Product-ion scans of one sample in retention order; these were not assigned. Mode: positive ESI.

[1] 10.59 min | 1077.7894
m/z (Th)	RelativeIntensity
1077.797	999
195.036	814
883.761	420
882.760	87
855.724	78
882.792	48
116.968	42
851.776	33
1000.796	27
1042.916	26

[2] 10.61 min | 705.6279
m/z (Th)	RelativeIntensity
705.628	999
59.063	554
369.349	515
287.273	60
215.180	52
259.244	43
273.251	29
195.035	25

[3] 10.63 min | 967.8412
m/z (Th)	RelativeIntensity
967.836	999
882.754	260
59.063	48
931.783	24
950.898	17
950.824	14
885.762	10
964.744	8
576.494	6
950.773	6

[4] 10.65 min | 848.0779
m/z (Th)	RelativeIntensity
550.503	999
574.494	968
547.480	766
549.483	691
576.508	550
548.579	460
548.475	358
830.817	315
566.575	312
830.888	283

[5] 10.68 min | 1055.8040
m/z (Th)	RelativeIntensity
1055.805	999
195.037	743
196.040	156
116.969	40
882.754	33
785.608	22
197.043	20

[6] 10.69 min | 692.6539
m/z (Th)	RelativeIntensity
370.355	999
371.358	629
369.351	448
161.132	28
675.593	26
147.117	21

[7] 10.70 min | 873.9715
m/z (Th)	RelativeIntensity
574.592	999
600.501	609
800.708	584
576.505	505
856.745	431
856.789	397
575.489	362
856.837	345
600.620	217
529.422	190

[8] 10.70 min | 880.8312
m/z (Th)	RelativeIntensity
580.527	999
579.523	873
581.530	669
606.543	615
607.544	483
605.538	449
578.518	396
577.509	211
604.535	156
582.540	117

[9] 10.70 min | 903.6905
m/z (Th)	RelativeIntensity
604.535	999
603.532	777
602.521	498
606.552	445
601.517	318
605.549	288
886.791	173
630.553	99
629.548	52
578.520	50

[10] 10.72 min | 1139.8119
m/z (Th)	RelativeIntensity
1139.812	999
371.101	248
355.071	184
445.120	145
373.097	128
429.085	124
356.073	111
372.097	107
357.063	91
447.123	76

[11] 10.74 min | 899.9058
m/z (Th)	RelativeIntensity
882.754	999
602.523	666
601.511	619
882.867	613
600.609	543
599.504	524
602.623	469
604.524	376
600.644	337
237.087	282

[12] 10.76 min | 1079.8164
m/z (Th)	RelativeIntensity
195.036	999
1079.817	922
116.965	74
369.360	43
370.357	36
1044.852	24

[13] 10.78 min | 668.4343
m/z (Th)	RelativeIntensity
370.355	999
369.352	544
371.359	498
161.133	39
147.117	34
135.116	20
175.149	20

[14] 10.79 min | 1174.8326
m/z (Th)	RelativeIntensity
1174.829	999
371.098	330
355.067	327
429.090	253
445.125	117
341.020	97
356.069	82
281.052	80
519.129	73
503.103	64

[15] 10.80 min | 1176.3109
m/z (Th)	RelativeIntensity
1176.323	999
355.066	258
371.098	198
429.088	155
372.100	117
445.117	107
356.069	83
357.064	68
373.104	61
431.086	59

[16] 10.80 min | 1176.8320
m/z (Th)	RelativeIntensity
1176.824	999
355.072	188
371.100	147
445.119	110
356.068	93
373.092	80
372.095	80
341.013	64
430.083	57
357.064	52

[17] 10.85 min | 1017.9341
m/z (Th)	RelativeIntensity
1017.930	999
369.351	397
883.769	123
935.795	26
737.690	20
957.706	17
729.654	15
649.590	13
161.132	12
243.212	11

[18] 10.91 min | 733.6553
m/z (Th)	RelativeIntensity
733.657	999
59.063	414
59.083	26

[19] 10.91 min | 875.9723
m/z (Th)	RelativeIntensity
579.532	999
602.521	777
576.508	637
578.519	539
577.513	378
575.502	313
601.513	168
565.525	112
253.254	109
858.757	98

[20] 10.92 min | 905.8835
m/z (Th)	RelativeIntensity
606.550	999
604.535	848
605.547	682
603.532	536
608.566	189
632.565	131
607.563	95
578.520	80
888.804	77
631.564	56

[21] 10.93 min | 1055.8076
m/z (Th)	RelativeIntensity
1055.803	999
195.035	548
871.764	407
355.067	150
1038.772	137
785.591	122
757.607	104
873.773	98
445.122	80
429.088	45

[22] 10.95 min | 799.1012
m/z (Th)	RelativeIntensity
411.046	999
217.018	541
605.074	268
799.097	117
393.035	29

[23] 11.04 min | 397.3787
m/z (Th)	RelativeIntensity
397.382	999
338.947	160
314.989	133
128.952	110
336.964	106
161.134	95
215.182	80
216.955	73
254.971	72
336.984	71

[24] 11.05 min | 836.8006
m/z (Th)	RelativeIntensity
563.538	999
537.522	557
836.799	498
577.518	181
819.775	132
565.551	71
591.565	52
551.500	51
549.487	31
561.727	22

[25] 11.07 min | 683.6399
m/z (Th)	RelativeIntensity
683.646	999
59.064	662
623.309	626
369.348	395
579.539	275
554.338	269
666.448	206
666.492	118
603.417	112
563.304	108

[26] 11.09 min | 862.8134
m/z (Th)	RelativeIntensity
589.553	999
862.814	959
563.537	625
565.552	535
845.792	143
577.517	133
575.506	129
591.571	101
561.521	93
603.531	67

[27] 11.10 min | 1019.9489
m/z (Th)	RelativeIntensity
1019.946	999
369.351	457
937.817	199
737.695	42
731.667	17
651.610	12
161.134	11
649.590	10

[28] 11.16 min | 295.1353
m/z (Th)	RelativeIntensity
237.082	999
195.035	967
116.969	602
134.979	69
152.988	42

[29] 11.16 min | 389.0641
m/z (Th)	RelativeIntensity
195.036	999
116.968	339
371.050	177
389.064	62
152.991	35
134.979	22

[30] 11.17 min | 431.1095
m/z (Th)	RelativeIntensity
237.082	999
195.036	691
116.969	137
431.109	115
134.979	33

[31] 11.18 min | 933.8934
m/z (Th)	RelativeIntensity
634.584	999
636.598	686
660.600	628
604.537	620
633.580	488
576.505	466
632.567	323
635.599	313
603.533	310
575.502	273

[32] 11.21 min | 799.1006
m/z (Th)	RelativeIntensity
411.046	999
217.018	491
605.073	382
799.098	216
587.058	35
393.034	23
370.358	21

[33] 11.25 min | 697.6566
m/z (Th)	RelativeIntensity
697.661	999
59.063	411
582.544	314
397.389	32
611.226	20
369.350	15

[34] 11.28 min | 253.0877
m/z (Th)	RelativeIntensity
195.037	999
116.968	815
59.064	394
253.089	130
134.979	67
88.939	36
152.990	33
114.953	27

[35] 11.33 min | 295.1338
m/z (Th)	RelativeIntensity
237.083	999
195.036	847
116.968	589
134.979	75
295.137	33
152.989	21

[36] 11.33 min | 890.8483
m/z (Th)	RelativeIntensity
890.847	999
591.569	758
617.583	624
593.585	621
873.829	198
603.533	160
619.597	138
645.617	124
575.511	119
589.561	100

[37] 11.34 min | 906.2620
m/z (Th)	RelativeIntensity
906.260	999
429.088	190
355.071	114
606.545	82
221.082	63
281.052	47
603.527	38
429.111	35
341.018	29
415.035	26

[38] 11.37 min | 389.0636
m/z (Th)	RelativeIntensity
195.036	999
116.968	317
371.052	217
389.063	48
134.980	43
220.972	33
329.014	24

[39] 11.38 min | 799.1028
m/z (Th)	RelativeIntensity
411.046	999
217.018	468
605.072	306
799.105	145
587.054	31
409.738	27
587.075	21
393.034	21

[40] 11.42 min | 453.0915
m/z (Th)	RelativeIntensity
259.064	999
217.020	310
453.094	288
268.974	83
370.980	39
349.025	38
244.965	32
156.963	25
239.148	23
393.045	20

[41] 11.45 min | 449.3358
m/z (Th)	RelativeIntensity
449.335	999
388.946	979
195.040	529
59.065	518
238.996	429
388.917	249
361.028	240
319.983	226
116.969	177
264.993	164

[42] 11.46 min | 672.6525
m/z (Th)	RelativeIntensity
370.355	999
371.358	639
369.352	425
672.648	291
147.119	39
135.117	35
509.444	25

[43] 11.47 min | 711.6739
m/z (Th)	RelativeIntensity
711.670	999
59.063	453
694.451	27
651.129	26
591.298	25
477.200	17
237.078	16
651.276	13

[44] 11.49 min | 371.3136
m/z (Th)	RelativeIntensity
195.037	999
116.969	418
329.009	263
59.063	165
268.955	141
310.998	114
184.853	69
129.053	67
134.982	61
288.992	49

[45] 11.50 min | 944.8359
m/z (Th)	RelativeIntensity
944.843	999
647.575	835
645.617	169
369.350	60
649.592	49
623.575	43
927.853	40
671.632	30
645.546	23
579.531	19

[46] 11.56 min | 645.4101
m/z (Th)	RelativeIntensity
645.406	999
450.985	132
59.064	80
398.989	75
515.016	66
626.991	57
585.028	50
643.320	42
584.962	40
499.130	37

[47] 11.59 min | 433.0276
m/z (Th)	RelativeIntensity
239.000	999
268.999	481
433.024	351
186.998	292
314.981	104
104.992	96
217.020	85
345.058	84
196.037	72
244.952	69

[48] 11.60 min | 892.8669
m/z (Th)	RelativeIntensity
892.867	999
593.587	727
619.601	699
845.669	290
857.702	285
827.644	173
621.623	170
875.728	130
575.382	120
577.516	113

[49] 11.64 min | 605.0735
m/z (Th)	RelativeIntensity
217.018	999
411.047	849
605.077	133
482.829	31
409.739	29
526.866	21

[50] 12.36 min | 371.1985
m/z (Th)	RelativeIntensity
195.036	999
116.968	439
329.008	291
59.063	228
310.997	220
268.951	101
371.195	74
288.945	61
353.036	59
184.853	57

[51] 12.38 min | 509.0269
m/z (Th)	RelativeIntensity
448.989	999
344.984	905
450.978	835
315.008	698
262.981	600
509.031	376
326.893	278
449.048	171
344.904	169
426.920	161

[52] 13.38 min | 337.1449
m/z (Th)	RelativeIntensity
279.093	999
59.063	351
337.143	338
201.046	233
143.118	164
254.980	145
216.949	129
128.954	112
104.992	66
217.019	65

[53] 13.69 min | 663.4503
m/z (Th)	RelativeIntensity
663.447	999
455.011	261
495.265	221
607.387	175
551.329	166
603.031	58
559.221	56
217.019	47
439.201	44
238.999	42

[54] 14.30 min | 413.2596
m/z (Th)	RelativeIntensity
293.003	999
232.983	754
311.016	384
250.994	332
217.017	216
219.022	182
218.022	145
148.889	122
353.026	115
353.064	85

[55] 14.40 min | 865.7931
m/z (Th)	RelativeIntensity
865.796	999
805.594	424
59.063	74
787.576	71
805.508	19
807.564	12
783.561	12
787.615	11

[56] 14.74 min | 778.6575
m/z (Th)	RelativeIntensity
743.619	999
778.657	745
761.631	250
491.340	180
473.330	140
221.048	108
237.043	81
725.608	68
489.321	40
507.332	38

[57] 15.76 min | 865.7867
m/z (Th)	RelativeIntensity
865.793	999
805.596	367
59.063	96
787.577	55
592.539	13
805.509	12
787.607	12
780.553	9
217.016	8

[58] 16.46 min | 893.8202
m/z (Th)	RelativeIntensity
893.823	999
858.709	149
828.662	116
846.668	77
59.063	70
876.718	64
576.377	32
699.484	31
323.098	18
816.651	12

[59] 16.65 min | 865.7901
m/z (Th)	RelativeIntensity
865.792	999
805.592	325
59.063	91
787.581	62
805.449	11

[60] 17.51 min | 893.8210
m/z (Th)	RelativeIntensity
893.826	999
858.704	134
828.664	104
876.718	76
59.063	66
846.666	62
576.378	27
323.095	15
699.495	13
594.399	7

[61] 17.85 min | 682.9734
m/z (Th)	RelativeIntensity
488.950	999
682.978	708
452.970	519
195.035	408
628.993	271
450.973	206
627.014	117
626.981	105
645.007	98
474.811	84

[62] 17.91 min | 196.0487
m/z (Th)	RelativeIntensity
116.968	999
117.972	983
88.938	210
114.953	62
115.956	62
134.979	55
135.983	54
89.941	42
92.933	39
153.993	25

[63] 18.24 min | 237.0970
m/z (Th)	RelativeIntensity
116.968	999
195.035	872
98.976	218
158.997	107
134.979	96
159.033	63
88.937	58
114.952	43
152.989	32
177.008	30

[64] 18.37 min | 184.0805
m/z (Th)	RelativeIntensity
101.009	999
82.999	814
124.025	662
143.055	289
119.020	268
161.066	205
184.081	173
161.027	153
142.035	116
111.003	88

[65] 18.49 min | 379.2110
m/z (Th)	RelativeIntensity
214.954	999
258.956	291
256.965	249
232.965	172
257.001	104
276.961	102
172.943	102
275.011	92
196.943	73
149.024	71

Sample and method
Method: positive ion mode
Run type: pooled QC
Project: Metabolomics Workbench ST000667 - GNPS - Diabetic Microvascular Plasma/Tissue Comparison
